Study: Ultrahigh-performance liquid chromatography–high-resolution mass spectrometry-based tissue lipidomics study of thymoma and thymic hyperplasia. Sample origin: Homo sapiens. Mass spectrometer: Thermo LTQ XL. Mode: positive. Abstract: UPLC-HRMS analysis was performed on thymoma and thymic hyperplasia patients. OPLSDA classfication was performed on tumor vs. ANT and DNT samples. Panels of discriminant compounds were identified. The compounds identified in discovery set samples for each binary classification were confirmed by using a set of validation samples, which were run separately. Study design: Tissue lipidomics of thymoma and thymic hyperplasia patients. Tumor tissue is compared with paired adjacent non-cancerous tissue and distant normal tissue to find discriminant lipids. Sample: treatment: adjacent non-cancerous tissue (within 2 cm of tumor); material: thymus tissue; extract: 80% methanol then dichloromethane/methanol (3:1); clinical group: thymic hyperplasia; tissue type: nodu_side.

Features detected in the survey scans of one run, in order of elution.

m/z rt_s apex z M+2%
110.059 94 1.4e4 - -
143.154 94 1.3e4 - -
103.122 94 1.0e4 - -
656.527 94 4.7e3 1 -
703.504 95 8.9e3 2 -
171.991 95 4.4e3 - -
205.074 95 3.1e3 - -
367.367 96 1.6e4 1 -
141.113 96 1.3e4 - -
681.491 96 1.2e4 2 -
395.398 96 1.1e4 1 -
338.340 96 6.4e3 - -
130.086 98 1.5e4 - -
659.478 98 1.4e4 2 -
109.075 98 5.4e3 - -
612.501 98 3.2e3 1 -
150.112 99 3.8e3 - -
324.216 100 2.4e4 1 -
240.180 100 5.5e3 - -
384.934 100 5.4e3 - -
568.476 100 3.2e3 - -
356.939 100 3.1e3 - -
115.122 101 6.9e4 - -
637.465 101 1.4e4 2 -
486.392 101 1.1e4 1 -
218.060 101 2.9e3 - -
478.408 102 6.2e3 - -
167.012 103 5.3e4 - -
186.043 103 4.1e4 - -
125.986 103 1.5e4 - -
615.453 103 1.5e4 2 -
450.377 103 7.8e3 - -
461.188 103 7.8e3 1 -
657.557 103 5.4e3 - -
198.754 103 3.3e3 - -
441.334 103 3.2e3 - -
144.138 103 3.1e3 - -
447.324 105 2.9e4 1 -
387.267 105 1.2e4 1 -
597.501 105 4.0e3 - -
671.422 105 4.0e3 - -
524.449 105 3.5e3 - -
521.245 105 3.0e3 - -
329.351 105 3.0e3 - -
567.580 106 1.5e4 1 -
593.440 106 1.1e4 2 -
301.321 106 6.4e3 - -
332.291 106 4.6e3 - -
259.965 106 4.0e3 - -
327.336 107 2.2e4 1 -
355.367 108 1.7e4 1 -
308.279 108 5.2e3 - -
473.339 108 4.3e3 - -
506.170 108 3.6e3 - -
276.268 108 3.1e3 - -
571.427 109 8.8e3 2 -
184.985 109 3.7e3 - -
486.334 109 3.4e3 - -
556.169 109 3.3e3 - -
522.202 110 5.1e4 1 12
550.233 110 7.5e3 - -
464.370 110 3.9e3 - -
480.423 110 3.1e3 - -
413.264 110 3.0e3 - -
549.413 111 9.1e3 2 -
198.756 111 4.4e3 - -
457.426 113 4.1e3 - -
822.731 113 3.5e3 1 -
465.402 113 2.8e3 - -
590.511 114 1.0e4 1 -
196.866 114 6.1e3 - -
512.349 114 5.2e3 - -
527.400 115 6.2e3 2 -
645.627 116 4.1e4 1 8
416.372 117 1.1e4 1 -
388.341 117 7.0e3 - -
764.595 117 5.5e3 1 -
371.314 118 1.1e4 - -
358.307 118 8.3e3 - -
605.303 118 4.2e3 - -
1077.899 118 3.6e3 - -
1036.767 118 3.5e3 1 -
505.889 118 3.4e3 - -
1076.898 118 3.3e3 - -
198.759 118 2.9e3 - -
747.589 119 3.6e4 1 7
443.266 119 1.4e4 1 -
146.165 119 9.4e3 - -
801.573 119 6.8e3 1 -
739.603 119 4.1e3 - -
1170.852 119 3.7e3 - -
1099.884 119 3.4e3 1 -
1169.850 119 3.1e3 - -
742.635 120 6.7e4 1 7
121.122 120 5.5e4 - -
489.335 120 5.0e4 1 -
376.341 120 3.8e4 1 -
563.256 120 1.8e4 1 -
381.296 120 1.6e4 - -
763.561 120 1.3e4 1 14
475.282 120 9.1e3 1 -
122.096 120 6.5e3 - -
746.591 120 6.4e3 - -
196.871 120 5.2e3 - -
992.741 120 5.2e3 1 -
809.566 120 5.0e3 1 -
341.304 120 4.5e3 - -
903.553 120 3.8e3 1 -
825.530 120 3.4e3 - -
857.548 121 8.9e3 1 14
238.094 121 7.6e3 - -
142.026 121 6.5e3 - -
505.387 121 4.7e3 1 -
879.530 121 4.4e3 1 -
359.314 121 4.0e3 - -
404.371 121 3.6e3 - -
616.527 121 3.2e3 1 -
1009.536 121 3.0e3 1 -
769.669 123 2.4e4 - -
212.149 123 6.9e3 - -
788.675 123 6.2e3 1 -
483.374 123 5.1e3 2 -
236.167 123 3.0e3 - -
368.424 124 2.6e4 1 -
932.620 124 8.7e3 1 -
497.264 124 5.7e3 1 -
948.714 124 5.2e3 1 -
158.117 124 3.9e3 - -
139.049 124 3.8e3 - -
430.368 124 2.9e3 - -
115.122 125 5.9e4 - -
960.652 125 9.2e3 1 -
504.404 126 6.2e3 1 -
166.086 127 3.4e3 - -
115.122 128 6.9e4 - -
478.175 128 7.0e3 1 22
904.688 128 7.0e3 1 -
144.101 130 9.3e3 - -
131.117 131 4.4e3 - -
151.061 131 4.1e3 - -
860.663 133 9.1e3 1 -
182.165 133 8.1e3 - -
123.091 133 4.6e3 - -
149.128 133 3.0e3 - -
990.698 134 3.0e3 1 -
106.965 135 2.1e4 - -
107.076 135 1.2e4 - -
103.850 135 8.8e3 - -
221.059 135 6.1e3 - -
955.566 135 2.9e3 1 -
528.496 137 1.4e4 - -
521.115 137 8.7e3 1 -
187.126 137 4.5e3 - -
210.196 137 4.1e3 - -
816.637 138 7.8e3 1 18
325.219 138 4.0e3 - -
542.135 138 3.4e3 - -
470.454 139 7.5e3 - -
294.981 139 4.4e3 - -
522.113 139 3.2e3 - -
632.392 140 3.2e4 1 7
504.357 140 1.2e4 1 -
134.986 140 1.1e4 - -
476.327 140 2.9e3 - -
660.424 141 5.0e4 1 6
534.368 141 5.6e3 - -
772.611 142 8.5e3 1 -
578.173 142 4.3e3 - -
267.982 144 1.7e4 - -
550.142 144 1.1e4 1 24
730.243 145 5.4e4 1 23
139.122 146 3.2e4 - -
184.073 146 6.9e3 - -
223.148 146 6.7e3 - -
378.999 146 3.6e3 - -
144.138 146 3.4e3 - -
111.091 147 6.5e4 - -
544.454 147 5.3e3 - -
119.089 147 2.9e3 - -
132.101 148 6.7e4 - -
167.012 148 3.4e4 1 -
265.007 148 1.3e4 - -
114.065 148 1.2e4 - -
728.584 148 7.3e3 1 -
161.070 148 2.9e3 - -
195.122 149 1.4e4 - -
455.430 151 2.4e4 1 -
251.143 151 8.1e3 - -
196.154 151 6.7e3 - -
132.138 151 3.9e3 - -
410.372 152 1.9e4 1 -
218.060 152 3.7e3 - -
117.138 154 3.2e4 - -
116.143 154 3.1e4 - -
184.180 154 2.0e4 - -
157.133 154 1.4e4 - -
137.045 154 8.6e3 - -
684.558 154 8.5e3 1 -
126.054 154 7.7e3 - -
150.112 154 7.5e3 - -
420.357 155 4.1e3 - -
324.216 157 3.0e4 - -
100.111 157 2.1e4 - -
103.122 157 9.4e3 - -
240.180 157 7.9e3 - -
156.149 157 5.9e3 - -
194.117 157 5.0e3 - -
167.154 157 4.3e3 - -
125.107 158 2.3e4 - -
159.149 158 7.3e3 - -
112.094 158 3.8e3 - -
144.981 158 3.8e3 - -
121.122 159 4.4e4 - -
410.316 159 6.1e3 1 -
445.365 159 4.1e3 1 -
312.016 159 3.4e3 - -
191.085 159 3.1e3 - -
116.106 160 2.1e4 - -
143.154 160 1.6e4 - -
384.934 160 1.0e4 - -
429.404 161 3.9e4 1 -
640.532 161 7.5e3 1 -
356.939 161 4.3e3 - -
250.956 163 6.4e4 - -
240.268 163 4.3e3 - -
111.091 164 6.6e4 - -
516.423 164 1.2e4 1 -
168.123 164 9.5e3 - -
464.371 164 4.3e3 1 -
114.091 165 1.4e4 - -
479.491 165 4.6e3 1 -
132.101 166 6.8e4 - -
141.138 166 1.3e4 - -
151.096 166 8.6e3 - -
596.507 167 6.9e3 1 -
488.392 171 4.5e3 - -
198.753 172 7.2e3 - -
795.008 172 4.8e3 - -
675.499 172 4.4e3 - -
198.759 172 3.8e3 - -
675.616 173 2.0e4 - -
650.662 173 1.1e4 - -
676.738 173 7.6e3 - -
675.928 173 6.0e3 - -
338.308 173 5.8e3 - -
338.385 173 5.1e3 - -
675.860 173 4.8e3 - -
676.558 173 4.0e3 - -
677.625 173 3.4e3 - -
676.038 173 3.4e3 - -
675.988 173 2.9e3 - -
791.641 174 2.7e4 - -
675.721 174 2.3e4 - -
675.746 174 2.1e4 1 -
675.607 174 1.9e4 1 -
675.755 174 1.6e4 1 -
196.867 174 1.5e4 - -
675.594 174 1.4e4 1 -
338.365 174 1.3e4 - -
675.763 174 1.2e4 1 -
338.315 174 1.1e4 - -
338.369 174 1.1e4 - -
829.786 174 8.7e3 2 -
338.312 174 8.3e3 - -
338.374 174 7.2e3 - -
560.293 174 6.1e3 - -
502.314 174 6.1e3 - -
1001.911 174 5.3e3 1 -
484.508 174 4.8e3 - -
484.430 174 4.5e3 - -
1163.887 174 4.4e3 1 -
169.046 174 3.9e3 - -
677.367 174 3.9e3 3 -
793.647 174 3.8e3 - -
675.319 174 3.8e3 - -
677.445 174 3.6e3 - -
675.964 174 3.4e3 - -
1029.908 175 5.3e4 1 19
676.701 175 3.7e4 1 -
105.042 175 2.2e4 - -
763.647 175 2.2e4 - -
339.352 175 1.4e4 - -
376.296 175 1.2e4 1 -
805.694 175 1.0e4 1 -
339.334 175 9.7e3 - -
198.750 175 9.1e3 - -
610.270 175 6.6e3 1 -
312.325 175 6.2e3 - -
675.935 175 5.1e3 2 -
1031.980 175 4.9e3 2 -
965.614 175 4.4e3 - -
552.481 175 3.6e3 - -
617.997 175 3.5e3 - -
1087.934 175 3.4e3 - -
116.030 175 3.3e3 - -
1196.963 175 3.2e3 - -
196.945 175 3.0e3 - -
315.306 175 2.8e3 - -
168.921 176 1.5e4 - -
494.300 176 1.4e4 1 -
283.741 176 1.1e4 - -
819.745 176 9.0e3 1 -
1034.989 176 7.2e3 1 -
759.625 176 5.7e3 - -
1096.961 176 5.1e3 - -
717.639 176 4.4e3 - -
675.397 176 3.5e3 2 -
406.327 176 3.3e3 - -
649.659 177 2.0e4 - -
925.621 177 2.0e4 1 20
897.626 177 1.5e4 1 19
273.493 177 1.1e4 - -
422.292 177 8.9e3 - -
508.353 177 7.7e3 - -
169.172 177 7.4e3 - -
676.579 177 6.8e3 - -
794.991 177 6.4e3 - -
522.295 177 6.3e3 - -
429.171 177 6.0e3 - -
454.309 177 5.6e3 - -
618.005 177 5.1e3 - -
303.295 177 4.9e3 - -
965.629 177 4.7e3 - -
241.410 177 4.4e3 - -
675.369 177 3.6e3 - -
196.787 177 3.5e3 - -
196.948 177 3.4e3 - -
524.466 177 2.8e3 - -
792.645 178 1.7e4 - -
675.625 178 1.5e4 - -
500.423 178 1.5e4 1 -
764.650 178 1.2e4 1 -
528.418 178 1.1e4 - -
466.306 178 1.1e4 1 -
675.552 178 8.3e3 - -
675.806 178 7.4e3 - -
675.513 178 6.9e3 3 -
338.285 178 5.5e3 - -
338.304 178 5.1e3 - -
484.440 178 4.9e3 - -
338.298 178 4.6e3 - -
338.388 178 4.6e3 - -
338.295 178 4.5e3 - -
632.392 178 4.5e3 - -
675.431 178 4.4e3 - -
198.745 178 4.1e3 - -
993.607 178 3.9e3 - -
764.314 178 3.6e3 - -
484.518 178 3.2e3 - -
338.408 178 3.1e3 - -
676.734 179 7.3e3 - -
198.747 179 5.6e3 - -
1059.599 179 3.6e3 - -
458.376 179 3.0e3 - -
514.366 180 3.5e4 1 -
484.460 180 2.4e4 1 -
196.868 180 1.0e4 - -
675.553 180 5.2e3 - -
338.382 180 3.8e3 - -
166.086 180 2.8e3 - -
228.195 181 4.1e3 - -
529.421 181 4.1e3 - -
722.266 181 2.8e3 - -
588.288 182 1.3e4 1 -
486.371 182 4.0e3 - -
656.276 182 3.7e3 - -
485.490 184 4.8e3 - -
484.417 184 3.3e3 - -
132.101 185 6.7e4 - -
484.502 186 5.7e3 - -
484.510 186 4.0e3 - -
510.485 186 3.9e3 - -
484.428 186 3.1e3 - -
196.862 187 6.3e3 - -
508.454 187 4.0e3 - -
485.457 187 4.0e3 - -
167.012 188 2.4e4 - -
596.220 190 1.4e4 1 16
719.698 190 3.6e3 - -
350.341 191 3.4e4 1 -
125.985 191 6.2e3 - -
161.070 191 2.9e3 - -
642.433 191 2.8e3 1 -
427.424 193 4.0e4 1 -
670.465 193 6.0e3 1 -
382.366 193 4.9e3 - -
624.250 193 3.1e3 - -
145.169 194 6.1e4 - -
186.043 194 2.1e4 - -
167.154 194 4.2e3 - -
464.428 194 2.9e3 - -
468.475 195 6.6e3 1 -
698.496 197 1.0e4 1 -
536.501 198 8.7e3 1 -
144.981 198 4.6e3 - -
128.070 200 3.1e3 - -
130.086 201 1.8e4 - -
194.060 201 5.3e3 - -
218.060 201 2.9e3 - -
516.423 202 1.2e4 1 -
